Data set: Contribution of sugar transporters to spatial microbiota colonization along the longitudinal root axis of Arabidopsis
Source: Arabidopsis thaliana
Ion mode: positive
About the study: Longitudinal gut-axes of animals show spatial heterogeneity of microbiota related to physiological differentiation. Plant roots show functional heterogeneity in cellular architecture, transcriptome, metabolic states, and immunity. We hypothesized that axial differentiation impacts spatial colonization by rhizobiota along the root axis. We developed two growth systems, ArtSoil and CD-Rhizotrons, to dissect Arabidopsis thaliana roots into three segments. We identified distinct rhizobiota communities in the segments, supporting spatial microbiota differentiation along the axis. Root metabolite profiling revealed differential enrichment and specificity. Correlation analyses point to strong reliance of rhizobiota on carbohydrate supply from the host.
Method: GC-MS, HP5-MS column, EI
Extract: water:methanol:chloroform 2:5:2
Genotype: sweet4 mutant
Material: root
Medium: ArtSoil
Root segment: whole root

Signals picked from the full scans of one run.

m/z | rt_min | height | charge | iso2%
206.0 | 19.24 | 1.8e3 | - | -
204.0 | 19.25 | 5.6e3 | - | -
175.0 | 19.25 | 1.5e3 | - | -
243.1 | 19.26 | 1.3e3 | - | -
361.1 | 19.27 | 4.1e3 | 1 | 24
271.1 | 19.27 | 1.5e3 | - | -
169.0 | 19.27 | 1.4e3 | - | -
219.0 | 19.28 | 1.6e3 | - | -
91.0 | 19.32 | 3.3e3 | - | -
206.0 | 19.32 | 1.6e3 | - | -
203.1 | 19.32 | 2.0e3 | - | -
239.1 | 19.33 | 2.0e3 | 1 | -
85.0 | 19.33 | 1.8e3 | - | -
371.3 | 19.33 | 7.4e3 | 1 | 11
361.1 | 19.37 | 1.5e3 | - | -
218.1 | 19.38 | 1.5e3 | - | -
169.0 | 19.45 | 1.5e3 | - | -
361.2 | 19.46 | 3.4e3 | 1 | 20
267.0 | 19.46 | 2.2e3 | - | -
254.0 | 19.46 | 1.3e3 | - | -
179.0 | 19.48 | 1.8e3 | - | -
221.0 | 19.50 | 2.7e3 | - | -
295.0 | 19.50 | 1.3e3 | - | -
116.0 | 19.51 | 1.7e3 | - | -
218.1 | 19.51 | 8.8e3 | - | -
219.1 | 19.51 | 3.0e3 | - | -
345.2 | 19.51 | 2.6e3 | - | -
247.1 | 19.51 | 2.0e3 | - | -
70.0 | 19.51 | 1.9e3 | - | -
142.1 | 19.51 | 1.7e3 | - | -
260.1 | 19.51 | 1.7e3 | - | -
355.1 | 19.51 | 1.6e3 | - | -
273.1 | 19.51 | 1.6e3 | - | -
233.1 | 19.51 | 1.6e3 | - | -
157.0 | 19.51 | 1.6e3 | - | -
68.0 | 19.51 | 1.5e3 | - | -
101.9 | 19.51 | 1.5e3 | - | -
214.0 | 19.51 | 1.4e3 | - | -
246.1 | 19.51 | 6.5e3 | - | -
232.1 | 19.51 | 5.2e3 | - | -
128.0 | 19.51 | 2.9e3 | - | -
373.2 | 19.51 | 1.9e3 | - | -
258.1 | 19.51 | 1.6e3 | - | -
346.1 | 19.51 | 1.5e3 | - | -
100.0 | 19.51 | 1.5e3 | - | -
445.2 | 19.51 | 1.3e3 | 1 | -
132.0 | 19.58 | 4.1e3 | - | -
145.1 | 19.58 | 3.3e3 | - | -
117.0 | 19.58 | 6.7e3 | - | -
397.3 | 19.58 | 4.1e3 | 1 | 11
204.1 | 19.66 | 6.6e3 | - | -
177.0 | 19.68 | 1.4e3 | - | -
227.0 | 19.75 | 1.6e3 | - | -
204.1 | 19.75 | 5.0e3 | - | -
227.1 | 19.75 | 2.0e3 | - | -
361.1 | 19.76 | 1.5e3 | 1 | -
332.0 | 19.76 | 1.3e3 | - | -
129.0 | 19.77 | 5.4e3 | - | -
97.0 | 19.87 | 1.7e3 | - | -
267.0 | 19.93 | 1.4e3 | - | -
101.0 | 19.95 | 1.0e4 | - | -
177.0 | 19.95 | 7.3e3 | 1 | 24
163.0 | 19.95 | 7.3e3 | 1 | -
113.0 | 19.95 | 7.1e3 | - | -
318.1 | 19.95 | 4.6e3 | - | -
139.0 | 19.95 | 4.2e3 | - | -
187.0 | 19.95 | 4.0e3 | - | -
167.0 | 19.95 | 2.9e3 | - | -
263.1 | 19.95 | 2.6e3 | - | -
290.1 | 19.95 | 1.8e3 | - | -
176.0 | 19.95 | 1.7e3 | - | -
195.0 | 19.95 | 1.6e3 | - | -
466.2 | 19.95 | 1.5e3 | - | -
367.1 | 19.95 | 1.4e3 | - | -
211.0 | 19.95 | 1.3e3 | - | -
188.1 | 19.95 | 1.2e3 | - | -
306.1 | 19.96 | 1.1e4 | - | -
232.1 | 19.96 | 1.1e4 | - | -
233.1 | 19.96 | 1.1e4 | - | -
241.1 | 19.96 | 1.0e4 | - | -
293.1 | 19.96 | 9.8e3 | 1 | -
183.0 | 19.96 | 9.2e3 | - | -
227.1 | 19.96 | 9.1e3 | - | -
81.0 | 19.96 | 8.6e3 | - | -
199.0 | 19.96 | 8.3e3 | 1 | -
142.0 | 19.96 | 7.9e3 | - | -
145.0 | 19.96 | 7.4e3 | - | -
109.0 | 19.96 | 7.0e3 | - | -
89.0 | 19.96 | 6.9e3 | - | -
307.1 | 19.96 | 6.9e3 | 1 | 11
141.0 | 19.96 | 6.8e3 | - | -
175.0 | 19.96 | 6.5e3 | - | -
102.1 | 19.96 | 6.5e3 | - | -
173.0 | 19.96 | 6.5e3 | - | -
292.1 | 19.96 | 6.3e3 | - | -
116.0 | 19.96 | 5.9e3 | - | -
255.1 | 19.96 | 5.7e3 | - | -
156.0 | 19.96 | 5.4e3 | - | -
135.0 | 19.96 | 5.4e3 | - | -
201.0 | 19.96 | 5.2e3 | - | -
